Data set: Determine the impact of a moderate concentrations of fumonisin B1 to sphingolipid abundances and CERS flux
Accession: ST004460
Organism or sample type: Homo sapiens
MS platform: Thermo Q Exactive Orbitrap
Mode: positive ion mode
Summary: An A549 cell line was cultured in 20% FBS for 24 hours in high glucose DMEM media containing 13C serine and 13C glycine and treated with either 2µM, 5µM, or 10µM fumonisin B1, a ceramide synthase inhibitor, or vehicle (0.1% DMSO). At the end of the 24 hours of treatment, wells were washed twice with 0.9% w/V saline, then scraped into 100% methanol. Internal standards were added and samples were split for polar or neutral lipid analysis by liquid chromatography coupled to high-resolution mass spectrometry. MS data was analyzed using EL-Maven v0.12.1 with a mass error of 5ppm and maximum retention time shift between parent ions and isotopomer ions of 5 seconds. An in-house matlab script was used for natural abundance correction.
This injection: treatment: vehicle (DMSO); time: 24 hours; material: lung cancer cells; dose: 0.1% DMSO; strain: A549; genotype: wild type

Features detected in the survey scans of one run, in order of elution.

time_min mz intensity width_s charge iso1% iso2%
4.99 748.506 6.8e5 13 1 14 -
4.99 599.338 1.6e5 14 1 41 -
5.00 489.304 9.0e5 14 - - -
5.01 271.190 2.0e5 15 - - -
5.03 445.277 9.7e5 16 - - -
5.03 385.747 3.5e5 11 - - -
5.03 549.304 2.9e5 13 1 26 -
5.03 384.273 2.8e5 10 - - -
5.03 505.277 2.7e5 14 1 27 -
5.03 363.734 2.5e5 10 - - -
5.03 374.756 2.4e5 10 2 45 -
5.03 345.191 1.9e5 10 - - -
5.03 402.255 1.6e5 16 - - -
5.04 533.330 7.0e5 13 1 14 -
5.04 361.256 5.7e5 12 2 36 -
5.04 577.356 5.6e5 13 1 28 -
5.04 434.239 2.9e5 16 1 21 -
5.04 311.222 1.8e5 30 - - -
5.04 396.769 1.7e5 12 - - -
5.04 637.356 1.7e5 13 - - -
5.10 325.237 2.6e5 9 1 21 -
5.11 362.254 1.8e5 24 - - -
5.11 478.301 1.6e5 36 - - -
5.12 263.056 6.0e5 34 - - -
5.13 225.061 2.1e5 33 - - -
5.13 283.121 1.8e5 30 - - -
5.15 223.064 2.0e6 35 - - -
5.15 224.063 3.1e5 35 - - -
5.15 239.107 1.6e5 6 - - -
5.16 269.175 2.3e5 7 1 15 -
5.16 478.330 2.3e5 9 2 39 -
5.16 327.008 1.9e5 7 - - -
5.16 329.232 1.8e5 8 - - -
5.16 329.005 1.6e5 9 - - -
5.17 456.317 4.0e5 10 2 46 -
5.17 550.323 2.6e5 25 1 27 -
5.17 416.301 1.6e5 12 - - -
5.17 305.232 1.6e5 11 - - -
5.19 313.237 8.1e5 7 1 17 -
5.19 330.264 3.3e5 8 - - -
5.19 335.219 2.1e5 7 1 24 -
5.20 390.278 9.0e5 11 - - -
5.20 402.249 4.8e5 19 1 18 -
5.20 322.259 4.1e5 12 - - -
5.20 412.792 3.8e5 11 - - -
5.20 404.265 3.1e5 23 - - -
5.20 434.806 2.9e5 11 - - -
5.20 555.314 2.1e5 5 1 28 -
5.20 368.265 1.9e5 10 - - -
5.20 327.215 1.7e5 14 - - -
5.21 550.359 4.7e5 5 1 27 -
5.22 350.218 2.2e5 13 - - -
5.24 630.443 1.8e6 9 1 28 5
5.24 674.469 1.2e6 10 1 33 7
5.24 718.496 7.5e5 10 1 32 9
5.24 434.304 6.6e5 11 - - -
5.24 390.779 3.7e5 10 2 24 -
5.24 406.244 3.6e5 27 1 19 -
5.25 366.285 1.3e6 11 1 18 -
5.25 412.291 8.4e5 10 1 11 -
5.25 476.286 6.3e5 17 1 22 -
5.25 415.267 6.0e5 10 1 19 -
5.25 459.293 5.2e5 9 1 14 -
5.25 371.241 4.6e5 10 1 22 -
5.25 503.320 4.3e5 9 1 13 -
5.25 359.164 3.6e5 4 1 26 -
5.25 547.346 2.9e5 8 1 22 -
5.25 349.259 2.2e5 10 - - -
5.25 315.217 2.1e5 10 1 21 -
5.26 327.253 2.8e5 8 1 22 -
5.26 591.372 2.1e5 9 - - -
5.30 335.164 1.6e5 6 - - -
5.31 530.372 2.8e5 8 2 48 -
5.31 418.280 2.1e5 24 1 24 -
5.31 566.318 1.6e5 18 1 24 -
5.32 341.269 1.6e5 12 - - -
5.35 508.359 4.5e5 8 2 52 -
5.35 295.227 2.8e5 12 1 25 -
5.39 486.346 7.0e5 9 2 42 -
5.40 464.333 7.5e5 8 2 45 -
5.42 442.320 7.0e5 9 2 47 -
5.44 285.243 2.2e5 23 1 20 -
5.45 315.196 1.9e6 5 1 20 -
5.45 420.306 5.8e5 9 2 44 -
5.45 398.293 4.3e5 10 - - -
5.45 337.178 2.8e5 5 1 21 -
5.45 332.243 2.0e5 25 - - -
5.45 313.180 1.7e5 19 - - -
5.45 293.209 1.6e5 30 - - -
5.46 277.180 4.1e5 5 1 17 -
5.46 221.117 2.8e5 4 1 12 -
5.46 294.207 2.0e5 4 - - -
5.46 283.191 1.6e5 6 - - -
5.48 492.281 6.8e5 19 - - -
5.48 329.232 1.6e5 11 - - -
5.50 734.527 1.0e6 10 1 36 10
5.50 383.279 2.8e5 7 1 21 -
5.50 381.146 2.1e5 5 1 24 -
5.50 398.795 1.6e5 12 2 28 -
5.51 690.501 1.4e6 10 1 33 6
5.51 359.164 5.4e5 5 1 26 -
5.51 271.227 3.5e5 24 1 15 -
5.51 376.280 2.5e5 10 2 45 -
5.51 341.154 2.4e5 5 1 26 -
5.51 400.306 2.2e5 7 1 20 -
5.51 255.232 1.9e5 35 1 19 -
5.51 446.275 1.9e5 5 - - -
5.53 646.475 1.7e6 12 1 32 6
5.53 297.243 9.4e5 6 1 18 -
5.53 325.201 6.0e5 5 1 19 -
5.55 279.232 2.0e5 13 - - -
5.57 602.448 2.0e6 12 1 30 5
5.57 524.164 1.9e5 12 1 16 -
5.60 299.222 3.2e5 7 1 16 -
5.60 493.354 2.8e5 8 2 50 -
5.60 471.341 4.7e5 8 - - -
5.63 471.843 2.2e5 8 2 33 -
5.64 449.327 6.5e5 8 2 50 -
5.64 241.178 3.9e5 17 - - -
5.64 277.216 1.9e5 18 1 16 -
5.64 385.295 1.6e5 9 1 26 -
5.66 230.248 3.7e5 5 1 13 -
5.67 427.314 5.0e5 9 2 46 -
5.68 594.161 2.1e5 6 1 36 -
5.70 405.301 3.8e5 9 2 40 -
5.70 310.202 2.3e5 6 1 15 -
5.70 223.112 1.7e5 5 - - -
5.70 236.222 1.7e5 21 - - -
5.71 365.278 8.8e5 6 1 17 -
5.71 376.233 4.3e5 12 - - -
5.71 240.232 2.9e5 6 1 14 -
5.73 309.206 8.6e5 5 1 16 -
5.73 378.249 1.9e5 6 1 15 -
5.74 299.258 4.1e5 7 1 20 -
5.74 249.183 2.6e5 8 1 15 -
5.74 321.240 5.7e5 5 1 17 -
5.74 281.248 3.3e5 7 1 21 -
5.74 341.305 1.8e5 5 1 18 -
5.74 263.237 1.6e5 7 - - -
5.75 704.516 1.4e6 7 1 34 6
5.75 748.543 7.4e5 8 1 11 -
5.75 387.272 4.4e5 9 1 17 -
5.75 294.207 4.1e5 5 1 18 -
5.75 343.246 3.2e5 14 - - -
5.75 365.290 2.9e5 10 1 22 -
5.75 339.294 2.4e5 14 - - -
5.75 383.288 2.2e5 9 - - -
5.75 431.298 1.9e5 13 - - -
5.75 253.216 1.9e5 15 - - -
5.76 661.493 4.6e5 9 1 21 -
5.77 311.126 2.4e5 5 - - -
5.78 289.144 1.6e5 5 - - -
5.80 660.490 1.5e6 8 - - -
5.80 321.264 7.7e5 15 1 19 -
5.80 332.222 1.7e5 12 1 22 -
5.81 338.290 1.3e6 17 - - -
5.81 337.075 1.2e6 7 1 17 14
5.81 353.049 2.3e5 6 - - -
5.82 616.464 1.9e6 9 1 35 6
5.82 332.120 1.3e6 7 1 6 12
5.82 315.093 7.8e5 7 1 7 13
5.82 224.063 5.0e5 7 - - -
5.82 298.082 4.6e5 6 1 7 9
5.82 299.062 3.5e5 6 - - -
5.82 283.121 2.9e5 7 - - -
5.82 333.119 2.3e5 7 - - -
5.83 271.169 6.9e5 13 1 19 -
5.83 225.043 2.3e5 6 - - -
5.83 367.285 1.9e5 12 1 24 -
5.84 285.290 1.3e6 8 1 17 -
5.87 321.150 7.8e5 7 1 17 6
5.87 339.217 4.4e5 5 1 20 -
5.88 304.300 7.7e5 7 1 22 -
5.88 343.132 4.6e5 7 1 14 -
5.88 294.264 4.3e5 21 - - -
5.88 279.196 2.2e5 6 1 18 -
5.88 277.237 4.9e5 20 1 17 -
5.91 313.238 2.6e5 10 - - -
5.91 285.185 1.6e5 53 1 22 -
5.92 301.285 1.7e6 5 1 17 -
5.92 290.269 1.9e5 5 - - -
5.92 299.219 1.8e5 18 - - -
5.93 358.295 1.6e5 7 1 20 -
5.94 253.144 4.3e5 5 1 15 -
5.94 305.175 1.8e5 8 1 24 -
5.94 331.188 7.2e5 5 1 16 -
5.94 291.196 7.1e5 5 1 17 -
5.94 221.117 4.6e5 5 1 13 -
5.95 277.180 5.4e5 5 1 17 -
5.95 299.162 4.8e5 5 1 18 -
5.95 313.274 2.8e5 27 1 22 -
5.96 267.232 1.8e5 9 - - -
5.98 355.284 6.5e5 9 1 21 -
5.98 377.266 1.8e5 9 1 24 -
5.99 372.311 4.5e5 9 1 23 -
5.99 328.216 1.9e5 5 - - -
6.01 329.154 9.4e5 5 1 24 -
6.01 369.300 3.2e5 7 1 24 -
6.03 401.288 3.6e5 8 1 17 -
6.03 379.306 2.8e5 8 1 22 -
